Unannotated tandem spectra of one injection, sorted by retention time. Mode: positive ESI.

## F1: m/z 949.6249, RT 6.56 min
184.074 [74]
185.077 [4]
478.330 [2]
496.340 [100]
497.343 [26]
498.346 [4]

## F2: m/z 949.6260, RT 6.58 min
184.073 [73]
185.077 [4]
478.329 [3]
496.340 [100]
497.343 [26]
498.346 [4]

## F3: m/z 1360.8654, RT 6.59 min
313.278 [2]
436.288 [4]
454.297 [100]
455.299 [23]
456.295 [5]
496.342 [6]
497.340 [3]
907.591 [13]
908.585 [7]
909.593 [2]

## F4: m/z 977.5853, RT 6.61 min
104.104 [11]
184.073 [100]
216.062 [11]
313.273 [28]
339.288 [12]
436.282 [32]
454.292 [45]
496.340 [66]
497.346 [22]
520.334 [17]

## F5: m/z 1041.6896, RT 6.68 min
104.107 [23]
184.072 [23]
496.339 [100]
497.343 [32]
498.348 [6]
518.326 [6]
546.356 [85]
547.360 [34]
548.361 [7]
1041.697 [36]

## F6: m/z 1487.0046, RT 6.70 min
496.344 [29]
497.350 [6]
975.646 [4]
991.541 [3]
991.679 [100]
992.685 [46]
993.687 [18]
994.680 [3]
1487.018 [25]

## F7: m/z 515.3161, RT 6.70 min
104.108 [47]
146.983 [4]
245.229 [3]
263.238 [5]
313.273 [7]
337.276 [4]
459.249 [100]
460.250 [6]
478.332 [5]
515.314 [2]

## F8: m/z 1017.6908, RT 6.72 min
104.108 [11]
184.074 [70]
496.341 [100]
497.344 [30]
498.347 [5]
518.323 [14]
520.337 [5]
522.356 [88]
523.358 [28]
1017.691 [43]

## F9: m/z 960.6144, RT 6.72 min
216.065 [3]
308.294 [2]
339.289 [36]
340.293 [7]
419.257 [4]
462.300 [22]
463.303 [6]
480.310 [100]
481.313 [30]
482.320 [5]

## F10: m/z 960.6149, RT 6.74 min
184.075 [3]
339.289 [33]
340.293 [7]
419.256 [4]
462.299 [18]
463.299 [4]
480.310 [100]
481.315 [27]
482.318 [5]
522.358 [3]

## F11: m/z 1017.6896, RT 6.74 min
104.108 [14]
184.073 [98]
438.291 [9]
496.338 [100]
497.343 [29]
498.345 [6]
502.286 [6]
522.356 [92]
523.355 [31]
1017.692 [27]

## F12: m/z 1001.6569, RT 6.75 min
104.107 [3]
184.073 [67]
185.076 [4]
496.338 [9]
518.323 [9]
519.328 [5]
520.335 [3]
522.355 [100]
523.358 [30]
524.362 [8]

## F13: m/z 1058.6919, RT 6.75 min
339.291 [16]
340.294 [11]
438.313 [8]
462.297 [24]
480.306 [100]
481.312 [20]
482.317 [9]
522.343 [5]
544.338 [18]
545.338 [6]

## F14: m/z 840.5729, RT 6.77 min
146.982 [13]
184.072 [5]
339.294 [6]
485.263 [34]
486.265 [9]
487.279 [4]
542.326 [7]
544.340 [100]
545.345 [24]
546.345 [7]

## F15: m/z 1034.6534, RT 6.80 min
104.089 [2]
104.105 [5]
184.074 [10]
263.239 [6]
518.324 [10]
519.320 [3]
522.355 [100]
523.355 [15]
524.365 [4]
544.332 [4]

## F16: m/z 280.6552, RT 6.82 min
104.108 [29]
112.993 [21]
125.001 [11]
136.930 [8]
149.009 [13]
184.073 [100]
190.961 [8]
198.977 [10]
216.980 [17]
228.976 [20]

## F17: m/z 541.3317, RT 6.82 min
104.109 [49]
146.982 [10]
184.070 [3]
240.100 [3]
339.290 [8]
475.218 [3]
485.264 [100]
486.267 [8]
504.344 [5]
505.348 [3]

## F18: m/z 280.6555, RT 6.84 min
86.096 [17]
104.110 [36]
112.990 [15]
125.001 [17]
149.014 [19]
172.955 [12]
184.074 [100]
190.966 [13]
198.968 [19]
228.981 [25]

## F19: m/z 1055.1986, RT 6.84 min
104.108 [5]
522.267 [4]
522.356 [100]
523.362 [28]
524.360 [6]
544.293 [4]
544.340 [26]
545.346 [7]
1043.711 [25]
1044.716 [14]

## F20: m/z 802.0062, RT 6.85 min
104.074 [4]
104.109 [100]
105.112 [14]
106.119 [4]
173.112 [4]
184.075 [5]
485.256 [8]
522.343 [7]
544.338 [60]
545.357 [11]

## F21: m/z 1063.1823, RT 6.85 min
104.109 [29]
184.072 [3]
480.310 [7]
482.370 [5]
496.340 [5]
522.359 [36]
523.370 [15]
544.277 [6]
544.341 [100]
545.344 [32]

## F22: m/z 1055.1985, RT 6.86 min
518.320 [5]
522.359 [100]
523.359 [32]
524.369 [6]
544.341 [58]
545.340 [18]
546.341 [6]
1043.710 [20]
1044.706 [17]
1045.726 [7]

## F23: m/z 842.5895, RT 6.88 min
104.107 [22]
485.265 [30]
486.266 [8]
542.321 [2]
544.338 [100]
545.341 [30]
546.341 [5]

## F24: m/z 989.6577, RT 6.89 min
104.107 [23]
184.073 [15]
496.348 [11]
502.323 [6]
505.336 [6]
522.300 [11]
522.358 [100]
523.362 [24]
524.367 [10]
544.338 [28]

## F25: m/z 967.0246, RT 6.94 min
332.156 [23]
403.194 [17]
485.288 [12]
518.324 [48]
519.334 [22]
520.346 [19]
522.255 [12]
522.357 [100]
523.362 [23]
544.341 [12]

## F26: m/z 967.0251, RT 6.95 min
332.156 [19]
403.193 [12]
516.278 [7]
518.324 [44]
519.329 [14]
522.357 [100]
523.359 [28]
544.336 [11]
548.299 [10]
556.275 [8]

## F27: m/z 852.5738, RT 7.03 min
104.105 [18]
106.057 [7]
261.058 [6]
452.893 [6]
473.262 [17]
531.359 [6]
532.333 [100]
533.332 [21]
570.357 [7]
608.296 [6]

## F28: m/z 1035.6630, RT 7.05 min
104.107 [6]
106.052 [6]
184.069 [10]
341.304 [7]
421.275 [7]
510.355 [100]
511.361 [27]
526.321 [14]
527.325 [5]
548.393 [7]

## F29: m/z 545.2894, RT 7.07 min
104.107 [28]
184.072 [100]
207.997 [11]
341.300 [31]
443.251 [15]
461.263 [42]
477.225 [7]
495.242 [6]
530.299 [7]
534.247 [5]

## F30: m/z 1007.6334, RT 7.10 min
341.249 [4]
341.304 [100]
342.308 [29]
343.311 [6]
482.323 [38]
483.324 [11]
484.334 [3]
526.312 [4]

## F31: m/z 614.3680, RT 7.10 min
122.061 [22]
140.071 [50]
158.081 [70]
176.090 [18]
177.090 [10]
220.042 [23]
318.302 [11]
341.302 [100]
342.309 [16]
542.328 [15]

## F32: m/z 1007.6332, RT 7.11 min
106.050 [2]
310.306 [3]
341.251 [4]
341.304 [100]
342.309 [21]
343.303 [4]
482.326 [43]
483.330 [6]
484.321 [3]
526.323 [6]

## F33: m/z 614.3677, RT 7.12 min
122.060 [16]
137.061 [24]
140.071 [15]
158.080 [46]
176.089 [28]
177.087 [17]
191.103 [12]
294.083 [14]
341.302 [100]
342.298 [26]

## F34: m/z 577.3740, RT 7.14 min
137.059 [100]
141.017 [12]
161.061 [36]
162.066 [13]
163.078 [17]
177.092 [32]
184.072 [34]
202.056 [14]
203.069 [40]
277.072 [13]

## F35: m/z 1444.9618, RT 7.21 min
482.324 [70]
483.331 [17]
484.337 [3]
963.472 [3]
963.534 [4]
963.647 [100]
964.651 [55]
965.645 [15]
966.662 [3]

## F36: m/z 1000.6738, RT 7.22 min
184.074 [14]
341.307 [32]
342.307 [10]
464.320 [19]
465.325 [6]
482.326 [100]
483.330 [22]
518.326 [5]
522.360 [18]
524.372 [6]

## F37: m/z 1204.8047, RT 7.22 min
464.309 [6]
482.241 [2]
482.326 [100]
483.268 [3]
483.329 [27]
484.331 [3]
963.642 [32]
964.644 [14]
965.654 [10]

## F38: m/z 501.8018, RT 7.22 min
120.968 [4]
145.992 [4]
164.011 [4]
195.001 [4]
341.302 [13]
443.258 [17]
461.265 [100]
462.266 [11]
477.232 [4]
495.246 [4]

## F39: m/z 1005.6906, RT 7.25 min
184.073 [96]
185.078 [6]
341.307 [6]
482.323 [10]
483.321 [3]
522.352 [2]
524.372 [100]
525.375 [25]
526.294 [2]
526.380 [5]

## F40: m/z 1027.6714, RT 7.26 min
184.070 [20]
487.279 [17]
504.311 [8]
524.370 [22]
546.279 [9]
546.350 [100]
547.355 [42]
548.304 [10]
548.371 [10]
982.597 [6]

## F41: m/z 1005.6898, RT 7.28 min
184.072 [58]
341.284 [3]
482.325 [12]
483.327 [5]
496.332 [4]
522.347 [4]
524.374 [100]
525.375 [19]
526.376 [5]
546.353 [9]

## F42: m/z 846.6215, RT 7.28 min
104.111 [11]
146.983 [13]
184.074 [31]
341.305 [11]
487.285 [67]
488.272 [13]
525.376 [10]
546.358 [100]
547.358 [64]
548.358 [33]

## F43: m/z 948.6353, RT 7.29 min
104.109 [5]
184.073 [100]
185.077 [9]
229.152 [7]
341.300 [9]
522.347 [5]
524.372 [43]
525.377 [17]
526.384 [5]
643.990 [5]

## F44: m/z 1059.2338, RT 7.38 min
104.108 [10]
524.370 [100]
525.369 [21]
526.379 [7]
546.350 [21]
547.363 [13]
1047.743 [41]
1048.744 [36]
1049.741 [17]
1050.745 [3]

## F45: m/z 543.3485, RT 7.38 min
86.099 [3]
104.108 [62]
105.110 [2]
146.982 [4]
341.306 [7]
487.282 [100]
488.287 [9]
506.358 [3]

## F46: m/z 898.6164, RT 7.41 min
104.108 [26]
487.280 [25]
488.283 [9]
546.355 [100]
547.356 [27]
548.363 [6]

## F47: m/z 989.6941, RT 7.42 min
104.109 [8]
184.076 [12]
524.373 [100]
525.377 [32]
526.382 [8]
546.352 [5]

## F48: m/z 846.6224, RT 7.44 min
104.108 [29]
487.205 [2]
487.283 [27]
488.277 [7]
546.357 [100]
547.362 [30]
548.363 [6]

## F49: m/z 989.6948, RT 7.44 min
104.108 [12]
184.072 [7]
506.358 [3]
522.374 [2]
524.275 [3]
524.372 [100]
525.375 [24]
526.373 [7]
546.354 [10]

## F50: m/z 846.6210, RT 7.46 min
86.099 [5]
104.108 [35]
157.134 [4]
487.284 [46]
488.290 [10]
525.375 [4]
544.347 [4]
546.359 [100]
547.359 [24]
548.364 [7]

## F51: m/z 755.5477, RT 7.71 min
184.077 [2]
377.268 [26]
378.270 [7]
401.269 [100]
402.272 [22]
403.274 [3]

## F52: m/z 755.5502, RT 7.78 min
377.269 [32]
378.272 [6]
401.269 [100]
402.273 [24]
403.278 [3]

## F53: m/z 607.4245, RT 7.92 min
85.030 [5]
151.074 [7]
165.091 [100]
166.096 [12]
184.068 [8]
186.973 [4]
222.152 [5]
250.195 [5]
282.275 [27]
556.257 [7]

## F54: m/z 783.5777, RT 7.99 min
184.074 [37]
185.075 [2]
282.282 [7]
283.279 [3]
377.270 [2]
401.264 [11]
403.282 [100]
404.287 [30]
405.279 [2]
427.289 [4]

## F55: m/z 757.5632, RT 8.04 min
184.038 [6]
184.074 [39]
282.280 [6]
289.254 [5]
375.260 [8]
377.267 [26]
378.277 [10]
403.281 [100]
404.287 [35]
405.286 [9]

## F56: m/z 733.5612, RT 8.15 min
184.071 [9]
353.271 [14]
354.271 [3]
377.272 [3]
401.273 [14]
402.266 [4]
403.285 [100]
404.215 [4]
404.288 [34]
405.284 [4]

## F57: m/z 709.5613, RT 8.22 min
353.266 [100]
354.269 [19]
355.269 [3]
377.267 [2]
379.283 [67]
380.285 [15]

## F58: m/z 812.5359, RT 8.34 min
169.028 [88]
184.076 [52]
247.242 [11]
339.288 [13]
341.305 [100]
342.310 [19]
400.180 [13]
435.287 [24]
436.303 [12]
456.318 [14]

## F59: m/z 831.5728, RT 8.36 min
146.991 [7]
184.071 [12]
185.071 [8]
187.107 [7]
379.276 [5]
475.161 [7]
475.280 [100]
476.288 [27]
477.284 [6]
478.385 [6]

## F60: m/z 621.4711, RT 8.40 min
337.236 [66]
338.231 [12]
393.971 [20]
415.967 [11]
455.985 [28]
475.994 [21]
477.994 [20]
540.006 [58]
558.021 [30]
621.476 [100]

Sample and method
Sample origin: Mus musculus
Acquired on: maXis
Background: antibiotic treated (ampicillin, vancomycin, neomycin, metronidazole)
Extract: methanol-water (7:3)
Method: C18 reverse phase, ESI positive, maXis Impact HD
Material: jejunum
Treatment: gavage of Taurocholic acid
Health: healthy
Project: Antibiotic Mice All Tissue
Accession: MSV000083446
